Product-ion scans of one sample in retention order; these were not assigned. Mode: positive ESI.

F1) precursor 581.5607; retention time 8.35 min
ions = [
    (239.2377,5),
    (313.2736,98),
    (339.2914,4),
    (384.0611,3),
    (385.2733,78),
    (563.5376,100),
    (579.7036,4)
]

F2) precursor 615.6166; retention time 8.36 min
ions = [
    (313.2739,35),
    (314.2776,28),
    (341.3051,32),
    (342.3088,31),
    (579.5341,17),
    (580.5371,100),
    (598.5464,7)
]

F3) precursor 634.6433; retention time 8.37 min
ions = [
    (252.2687,4),
    (262.2518,11),
    (264.2684,42),
    (265.2718,7),
    (282.2793,6),
    (580.5377,5),
    (614.6212,10),
    (616.6011,27),
    (632.6319,100),
    (634.6352,34)
]

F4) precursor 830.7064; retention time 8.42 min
ions = [
    (184.0732,21),
    (185.0762,3),
    (580.5383,2),
    (650.6410,4),
    (668.6526,7),
    (670.6078,15),
    (689.6379,1),
    (695.5554,10),
    (771.4899,1),
    (812.7062,1),
    (828.0906,1),
    (830.7169,100)
]

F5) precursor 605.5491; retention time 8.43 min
ions = [
    (217.0174,1),
    (252.2680,2),
    (264.2690,17),
    (265.2713,6),
    (267.2693,1),
    (282.2796,2),
    (283.2813,1),
    (411.0452,1),
    (575.5890,1),
    (586.5891,2),
    (587.5930,2),
    (603.6355,1),
    (605.5507,100)
]

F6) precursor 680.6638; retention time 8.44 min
ions = [
    (59.0637,18),
    (263.2362,4),
    (264.2700,4),
    (379.2833,19),
    (381.2991,66),
    (383.3149,40),
    (407.3144,44),
    (575.5018,38),
    (603.5325,30),
    (604.6025,5),
    (605.5477,7),
    (644.6243,4),
    (645.5414,100),
    (662.5181,5),
    (662.6379,11),
    (663.5530,4),
    (680.6633,98)
]

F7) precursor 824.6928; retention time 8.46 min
ions = [
    (184.0728,5),
    (264.2668,4),
    (493.3867,5),
    (630.6213,7),
    (644.6324,8),
    (681.5832,4),
    (706.6802,100),
    (766.5713,19),
    (766.6412,8),
    (824.6922,75)
]

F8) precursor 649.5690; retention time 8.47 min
ions = [
    (252.2689,5),
    (262.2546,3),
    (264.2694,62),
    (265.2719,16),
    (282.2790,9),
    (612.6074,11),
    (613.6105,9),
    (630.6167,86),
    (631.6204,100),
    (644.5948,8),
    (649.5742,3)
]

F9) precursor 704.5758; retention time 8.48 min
ions = [
    (339.2898,29),
    (341.3022,9),
    (365.3074,7),
    (367.3208,28),
    (383.3155,5),
    (630.6152,3),
    (631.5638,100),
    (649.5737,6),
    (666.6017,36),
    (704.5792,20)
]

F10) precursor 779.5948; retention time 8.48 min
ions = [
    (183.0635,3),
    (339.2886,15),
    (341.3059,4),
    (365.3055,5),
    (367.3174,17),
    (383.3139,11),
    (630.6284,4),
    (631.5663,80),
    (631.6324,3),
    (649.5698,4),
    (666.5998,24),
    (704.5807,36),
    (744.6311,3),
    (761.5873,3),
    (779.5922,100)
]

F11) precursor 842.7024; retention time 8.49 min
ions = [
    (184.0733,16),
    (195.0361,19),
    (197.0815,4),
    (652.5359,4),
    (729.5602,5),
    (784.5790,12),
    (793.6122,100),
    (824.6966,4),
    (842.7054,79)
]

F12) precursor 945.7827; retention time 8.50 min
ions = [
    (668.6298,13),
    (792.6196,26),
    (851.6940,100),
    (945.7820,68)
]

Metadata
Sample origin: Rattus norvegicus
Preparation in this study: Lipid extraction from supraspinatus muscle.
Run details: time: 0 days after surgery; setting: right shoulder; material: supraspinatus muscle; health: rotator cuff tear
Title: Metabolomics Workbench ST000666 - GNPS - Rat Rotator Cuff Lipidomics
Keywords: Metabolomics Workbench, ST000666, MS analysis
